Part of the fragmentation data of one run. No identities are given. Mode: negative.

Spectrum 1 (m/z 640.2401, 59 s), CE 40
mass & Intensity \\
202.0788 & 999 \\
203.0869 & 980 \\
580.2186 & 673 \\
116.9286 & 509 \\
78.9590 & 441 \\
201.0708 & 250 \\
154.9052 & 123 \\
164.8894 & 90 \\
166.9053 & 71 \\
493.1874 & 69 \\
150.9803 & 66 \\
313.9565 & 63 \\
210.9317 & 51 \\
148.8947 & 39 \\
205.9262 & 37 \\
85.0882 & 37 \\
168.9207 & 35 \\
196.9157 & 34 \\
244.9353 & 33 \\
257.9296 & 33 \\
202.0540 & 32 \\
597.3820 & 31 \\
85.0823 & 27 \\

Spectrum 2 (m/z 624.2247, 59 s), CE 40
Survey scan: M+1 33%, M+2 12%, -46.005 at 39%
mass & Intensity \\
202.0788 & 999 \\
203.0867 & 914 \\
201.0718 & 292 \\
196.8954 & 126 \\
78.9592 & 64 \\
152.9962 & 54 \\
562.2244 & 37 \\
202.0538 & 35 \\
202.1028 & 32 \\
178.8850 & 31 \\
71.0017 & 23 \\

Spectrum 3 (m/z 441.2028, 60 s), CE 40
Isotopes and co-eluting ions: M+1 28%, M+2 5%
mass & Intensity \\
441.2024 & 999 \\
202.0788 & 564 \\
203.0871 & 507 \\
201.0715 & 161 \\
254.1550 & 76 \\
294.1484 & 40 \\
278.1175 & 31 \\
348.2001 & 28 \\
384.1322 & 26 \\
96.9604 & 22 \\
165.8555 & 17 \\
278.8639 & 17 \\
350.1774 & 16 \\
395.9968 & 16 \\

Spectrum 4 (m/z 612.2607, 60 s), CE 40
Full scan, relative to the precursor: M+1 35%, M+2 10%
mass & Intensity \\
116.9286 & 999 \\
203.0870 & 781 \\
202.0788 & 740 \\
201.0716 & 249 \\
418.2885 & 26 \\
201.0229 & 25 \\

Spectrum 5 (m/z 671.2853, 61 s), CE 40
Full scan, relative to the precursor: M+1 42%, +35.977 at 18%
mass & Intensity \\
202.0788 & 999 \\
203.0870 & 935 \\
201.0714 & 325 \\
78.9589 & 153 \\
597.2505 & 130 \\
224.0693 & 80 \\
255.2341 & 62 \\
202.0574 & 31 \\
159.8822 & 27 \\
340.2984 & 26 \\

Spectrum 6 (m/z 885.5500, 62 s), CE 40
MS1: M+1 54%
mass & Intensity \\
202.0788 & 999 \\
203.0869 & 951 \\
201.0714 & 290 \\
158.1609 & 29 \\
78.9589 & 29 \\
885.5601 & 29 \\
513.1287 & 29 \\
638.0375 & 28 \\
202.0545 & 27 \\
625.2436 & 27 \\
136.8729 & 26 \\

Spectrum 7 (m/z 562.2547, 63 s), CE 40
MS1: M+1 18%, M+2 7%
mass & Intensity \\
202.0788 & 999 \\
203.0871 & 901 \\
201.0710 & 338 \\
152.9962 & 258 \\
78.9590 & 180 \\
562.2560 & 136 \\
283.2642 & 69 \\
202.0542 & 52 \\
379.8212 & 35 \\
480.3088 & 34 \\
497.0788 & 29 \\
62.0592 & 28 \\

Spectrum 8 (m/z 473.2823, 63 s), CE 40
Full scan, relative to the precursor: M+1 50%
mass & Intensity \\
203.0866 & 999 \\
202.0788 & 955 \\
473.2811 & 364 \\
201.0713 & 318 \\
457.2546 & 50 \\
205.1589 & 48 \\
202.1033 & 45 \\
450.9841 & 36 \\
333.9895 & 30 \\
64.9008 & 29 \\
309.1902 & 29 \\

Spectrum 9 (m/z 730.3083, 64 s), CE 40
mass & Intensity \\
202.0788 & 999 \\
203.0866 & 985 \\
201.0717 & 337 \\
59.0138 & 175 \\
234.9761 & 140 \\
596.2494 & 54 \\
116.9286 & 43 \\
78.9592 & 42 \\
352.3105 & 35 \\

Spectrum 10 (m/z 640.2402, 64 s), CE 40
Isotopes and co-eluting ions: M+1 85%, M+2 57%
mass & Intensity \\
202.0788 & 999 \\
203.0872 & 901 \\
580.2183 & 593 \\
78.9591 & 410 \\
201.0714 & 334 \\
116.9286 & 268 \\
154.9056 & 106 \\
493.1929 & 89 \\
166.9051 & 82 \\
164.8896 & 78 \\
313.9572 & 68 \\
226.9274 & 58 \\
138.9105 & 48 \\
150.9804 & 47 \\
196.9166 & 43 \\
580.3287 & 41 \\
180.9084 & 40 \\
210.9325 & 34 \\
257.9323 & 33 \\
239.9217 & 32 \\
459.4495 & 30 \\
305.6892 & 27 \\
196.2409 & 26 \\

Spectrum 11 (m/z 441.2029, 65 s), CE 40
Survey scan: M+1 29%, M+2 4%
mass & Intensity \\
441.2024 & 999 \\
203.0867 & 504 \\
202.0788 & 500 \\
201.0715 & 184 \\
254.1543 & 88 \\
294.1487 & 41 \\
348.1982 & 39 \\
384.1329 & 35 \\
333.1728 & 35 \\
350.1781 & 22 \\
96.9596 & 18 \\
381.2050 & 18 \\
203.0499 & 17 \\
98.0929 & 17 \\
104.8996 & 14 \\

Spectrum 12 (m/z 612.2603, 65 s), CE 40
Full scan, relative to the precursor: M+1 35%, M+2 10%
mass & Intensity \\
202.0788 & 999 \\
203.0869 & 822 \\
116.9287 & 489 \\
201.0715 & 290 \\
407.2816 & 177 \\
604.0256 & 32 \\
59.0138 & 31 \\
239.9238 & 30 \\
124.0806 & 28 \\
567.2628 & 27 \\
460.8290 & 27 \\
215.2596 & 26 \\

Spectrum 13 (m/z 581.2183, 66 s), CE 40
mass & Intensity \\
202.0788 & 999 \\
203.0869 & 916 \\
201.0717 & 293 \\
78.9592 & 230 \\
507.3289 & 162 \\
282.2528 & 141 \\
281.2505 & 118 \\
581.2218 & 109 \\
202.0544 & 38 \\
224.0727 & 35 \\
59.0142 & 32 \\
330.1085 & 31 \\
543.0439 & 30 \\

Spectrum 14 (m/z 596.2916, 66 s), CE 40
mass & Intensity \\
203.0867 & 999 \\
202.0788 & 961 \\
201.0711 & 336 \\
152.9963 & 105 \\
78.9592 & 99 \\
596.2934 & 85 \\
202.1030 & 49 \\
59.0140 & 39 \\
202.0535 & 37 \\
549.4521 & 32 \\
54.9014 & 28 \\
462.1538 & 28 \\

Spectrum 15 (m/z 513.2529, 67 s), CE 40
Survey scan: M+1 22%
mass & Intensity \\
202.0788 & 999 \\
203.0870 & 861 \\
201.0715 & 309 \\
183.0671 & 173 \\
184.0707 & 104 \\
139.0768 & 104 \\
202.1031 & 38 \\
252.2664 & 35 \\
140.0802 & 31 \\
195.0333 & 29 \\
316.3069 & 26 \\

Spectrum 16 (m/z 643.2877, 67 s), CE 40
mass & Intensity \\
202.0788 & 999 \\
203.0868 & 799 \\
201.0714 & 256 \\
78.9591 & 91 \\
583.2192 & 73 \\
643.2883 & 61 \\
152.9955 & 45 \\
484.6784 & 31 \\
577.9041 & 29 \\

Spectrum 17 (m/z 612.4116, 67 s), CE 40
mass & Intensity \\
202.0788 & 999 \\
203.0867 & 883 \\
116.9286 & 473 \\
201.0714 & 358 \\
407.2813 & 123 \\
202.0538 & 36 \\
59.0144 & 32 \\
514.2895 & 30 \\
74.0369 & 28 \\

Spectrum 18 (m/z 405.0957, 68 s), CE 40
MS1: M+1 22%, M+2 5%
mass & Intensity \\
183.0663 & 999 \\
202.0788 & 816 \\
203.0871 & 766 \\
139.0764 & 541 \\
80.9652 & 330 \\
201.0712 & 266 \\
239.0227 & 53 \\
183.0453 & 39 \\
405.0916 & 30 \\
235.8936 & 26 \\

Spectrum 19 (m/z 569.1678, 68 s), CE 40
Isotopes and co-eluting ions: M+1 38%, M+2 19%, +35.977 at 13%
mass & Intensity \\
202.0788 & 999 \\
203.0867 & 921 \\
201.0717 & 300 \\
226.0050 & 113 \\
257.9947 & 103 \\
152.9965 & 85 \\
78.9591 & 56 \\
203.0495 & 48 \\
253.2172 & 41 \\
202.1031 & 40 \\
411.3189 & 37 \\

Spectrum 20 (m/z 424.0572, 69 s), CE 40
mass & Intensity \\
202.0788 & 999 \\
203.0865 & 881 \\
201.0717 & 336 \\
257.9939 & 281 \\
214.0048 & 181 \\
137.0612 & 62 \\
107.9261 & 39 \\
119.9268 & 35 \\
68.8840 & 28 \\

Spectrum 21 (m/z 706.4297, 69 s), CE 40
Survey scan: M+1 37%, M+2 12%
mass & Intensity \\
202.0788 & 999 \\
203.0868 & 931 \\
183.0663 & 380 \\
201.0726 & 280 \\
139.0770 & 193 \\
231.1595 & 39 \\
285.7523 & 36 \\
68.0797 & 30 \\
114.9834 & 30 \\

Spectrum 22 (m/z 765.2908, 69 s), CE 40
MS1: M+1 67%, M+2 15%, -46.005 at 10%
mass & Intensity \\
202.0788 & 999 \\
203.0870 & 952 \\
201.0722 & 314 \\
581.2190 & 137 \\
78.9594 & 111 \\
545.5540 & 31 \\
699.8705 & 30 \\

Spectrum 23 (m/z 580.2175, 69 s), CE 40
mass & Intensity \\
202.0788 & 999 \\
203.0871 & 803 \\
281.2489 & 543 \\
506.3270 & 377 \\
78.9592 & 323 \\
201.0715 & 295 \\
59.0139 & 156 \\
580.2227 & 151 \\
493.1883 & 73 \\
152.9959 & 72 \\
164.8897 & 71 \\
224.0686 & 46 \\
226.9273 & 42 \\
154.9053 & 39 \\
166.9048 & 37 \\
202.0542 & 34 \\
102.9796 & 30 \\

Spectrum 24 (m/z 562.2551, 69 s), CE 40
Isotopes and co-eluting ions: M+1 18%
mass & Intensity \\
202.0788 & 999 \\
203.0870 & 975 \\
201.0721 & 340 \\
152.9962 & 251 \\
78.9592 & 214 \\
562.2542 & 136 \\
395.2259 & 43 \\
283.2671 & 41 \\
163.9337 & 37 \\
342.7807 & 37 \\
180.8654 & 36 \\
277.9885 & 35 \\
244.2377 & 31 \\
202.0555 & 30 \\

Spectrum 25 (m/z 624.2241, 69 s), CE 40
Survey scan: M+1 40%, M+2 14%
mass & Intensity \\
202.0788 & 999 \\
203.0870 & 822 \\
201.0713 & 266 \\
78.9594 & 123 \\
152.9962 & 87 \\
196.8962 & 74 \\
59.0139 & 51 \\
156.9133 & 32 \\
258.0338 & 32 \\
59.0214 & 30 \\

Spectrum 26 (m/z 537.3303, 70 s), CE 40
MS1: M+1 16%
mass & Intensity \\
202.0788 & 999 \\
203.0869 & 834 \\
201.0721 & 291 \\
255.2357 & 41 \\
316.9234 & 30 \\
104.9687 & 29 \\

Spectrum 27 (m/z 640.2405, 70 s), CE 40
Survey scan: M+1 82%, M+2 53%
mass & Intensity \\
202.0788 & 999 \\
203.0870 & 821 \\
580.2194 & 782 \\
78.9591 & 461 \\
201.0717 & 301 \\
116.9286 & 250 \\
154.9050 & 147 \\
493.1858 & 114 \\
164.8895 & 97 \\
226.9270 & 72 \\
166.9057 & 68 \\
313.9572 & 67 \\
138.9106 & 66 \\
150.9806 & 62 \\
180.9091 & 53 \\
50.0810 & 44 \\
244.9358 & 42 \\
205.9270 & 42 \\
148.8950 & 41 \\
257.9324 & 35 \\
154.8907 & 32 \\

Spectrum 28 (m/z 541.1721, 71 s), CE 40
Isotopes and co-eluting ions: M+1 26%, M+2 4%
mass & Intensity \\
202.0788 & 999 \\
203.0868 & 886 \\
134.0473 & 634 \\
201.0718 & 287 \\
271.0630 & 95 \\
541.1711 & 87 \\
406.1197 & 55 \\
202.1035 & 32 \\
202.0540 & 31 \\
275.7870 & 29 \\
203.0507 & 27 \\
208.9984 & 21 \\

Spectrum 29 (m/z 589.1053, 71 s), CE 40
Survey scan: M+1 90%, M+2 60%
mass & Intensity \\
202.0788 & 999 \\
203.0870 & 850 \\
201.0717 & 267 \\
134.0473 & 243 \\
219.9773 & 84 \\
207.9779 & 47 \\
202.0541 & 36 \\
202.1038 & 35 \\
291.9996 & 32 \\
294.0150 & 28 \\
457.0683 & 22 \\
340.0182 & 22 \\
261.9918 & 21 \\
203.0525 & 21 \\
264.0053 & 21 \\
322.0117 & 21 \\

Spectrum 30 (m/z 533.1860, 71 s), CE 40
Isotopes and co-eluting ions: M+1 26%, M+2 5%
mass & Intensity \\
202.0788 & 999 \\
203.0868 & 879 \\
134.0473 & 542 \\
201.0714 & 310 \\
202.0542 & 29 \\

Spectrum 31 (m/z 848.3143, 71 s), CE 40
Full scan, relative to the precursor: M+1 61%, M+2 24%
mass & Intensity \\
202.0788 & 999 \\
203.0869 & 947 \\
201.0715 & 272 \\
581.2172 & 158 \\
78.9590 & 114 \\
202.1032 & 31 \\
494.1860 & 23 \\
202.9775 & 20 \\

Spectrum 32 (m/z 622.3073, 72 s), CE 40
mass & Intensity \\
202.0788 & 999 \\
203.0869 & 881 \\
201.0713 & 298 \\
622.3080 & 84 \\
78.9592 & 76 \\
152.9966 & 61 \\
306.2536 & 32 \\
202.1034 & 25 \\
202.0537 & 23 \\

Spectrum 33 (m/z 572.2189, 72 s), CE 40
mass & Intensity \\
202.0788 & 999 \\
203.0866 & 857 \\
201.0715 & 300 \\
152.9961 & 163 \\
78.9590 & 103 \\
572.2133 & 83 \\
256.2370 & 62 \\
485.2631 & 35 \\
169.0730 & 29 \\
241.0121 & 28 \\
529.3618 & 25 \\
130.0628 & 24 \\
203.0518 & 24 \\
202.0540 & 21 \\
201.0310 & 21 \\
523.7261 & 20 \\

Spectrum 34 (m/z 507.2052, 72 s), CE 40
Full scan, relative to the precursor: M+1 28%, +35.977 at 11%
mass & Intensity \\
202.0788 & 999 \\
203.0869 & 895 \\
201.0718 & 271 \\
507.2065 & 170 \\
116.9285 & 118 \\
202.0541 & 34 \\
282.2533 & 28 \\
100.9339 & 25 \\
99.9261 & 25 \\
203.0531 & 22 \\

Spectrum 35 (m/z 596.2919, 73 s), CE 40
mass & Intensity \\
202.0788 & 999 \\
203.0868 & 882 \\
201.0708 & 278 \\
596.2908 & 143 \\
152.9961 & 88 \\
78.9592 & 59 \\
514.2872 & 46 \\
280.2382 & 39 \\
279.2334 & 31 \\
350.1313 & 29 \\
370.1210 & 28 \\
427.8753 & 27 \\
170.9400 & 26 \\
82.0250 & 24 \\
202.0580 & 22 \\

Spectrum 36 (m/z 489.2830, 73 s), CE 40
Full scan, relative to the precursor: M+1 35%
mass & Intensity \\
202.0788 & 999 \\
203.0872 & 951 \\
201.0719 & 331 \\
407.2810 & 207 \\
489.2812 & 195 \\
81.8747 & 32 \\
112.8854 & 29 \\

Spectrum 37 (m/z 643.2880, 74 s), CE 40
mass & Intensity \\
202.0788 & 999 \\
203.0867 & 945 \\
201.0719 & 282 \\
78.9590 & 162 \\
583.2198 & 116 \\
643.2900 & 102 \\
241.0122 & 45 \\
73.9787 & 32 \\
282.8930 & 31 \\
108.1065 & 28 \\

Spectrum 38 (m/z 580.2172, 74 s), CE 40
mass & Intensity \\
202.0788 & 999 \\
203.0870 & 941 \\
201.0717 & 378 \\
281.2484 & 376 \\
506.3246 & 275 \\
78.9591 & 264 \\
580.2192 & 113 \\
59.0140 & 74 \\
493.1880 & 72 \\
154.9056 & 58 \\
164.8902 & 44 \\
239.9220 & 43 \\
202.0581 & 42 \\
152.9956 & 38 \\
150.9796 & 35 \\
134.0485 & 34 \\
407.2858 & 30 \\
226.9267 & 28 \\
362.0521 & 28 \\
164.0508 & 28 \\
85.1021 & 25 \\

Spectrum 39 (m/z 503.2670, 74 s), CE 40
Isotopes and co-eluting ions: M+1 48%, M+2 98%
mass & Intensity \\
202.0788 & 999 \\
203.0866 & 869 \\
201.0717 & 323 \\
407.2808 & 206 \\
202.0541 & 39 \\
134.0476 & 36 \\
121.0917 & 26 \\
83.9405 & 26 \\
143.0881 & 26 \\
438.1744 & 26 \\

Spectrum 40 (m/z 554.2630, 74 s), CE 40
mass & Intensity \\
255.2331 & 999 \\
480.3093 & 557 \\
202.0788 & 385 \\
203.0869 & 368 \\
59.0139 & 250 \\
78.9591 & 132 \\
201.0720 & 116 \\
224.0692 & 81 \\
554.2631 & 34 \\
168.0435 & 24 \\
242.0796 & 23 \\

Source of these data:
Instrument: Thermo Orbitrap Exploris 120
This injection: run type: pooled QC; material: Colon; chromatography: HILIC; Premier ZHILIC column (2.1 × 100 mm, 1.7 μm)
Study: In Vivo Metabolic Flux Analysis of Glycolysis and the Pentose Phosphate Pathway Using U-¹³C-Glucose Stable Isotope Tracing
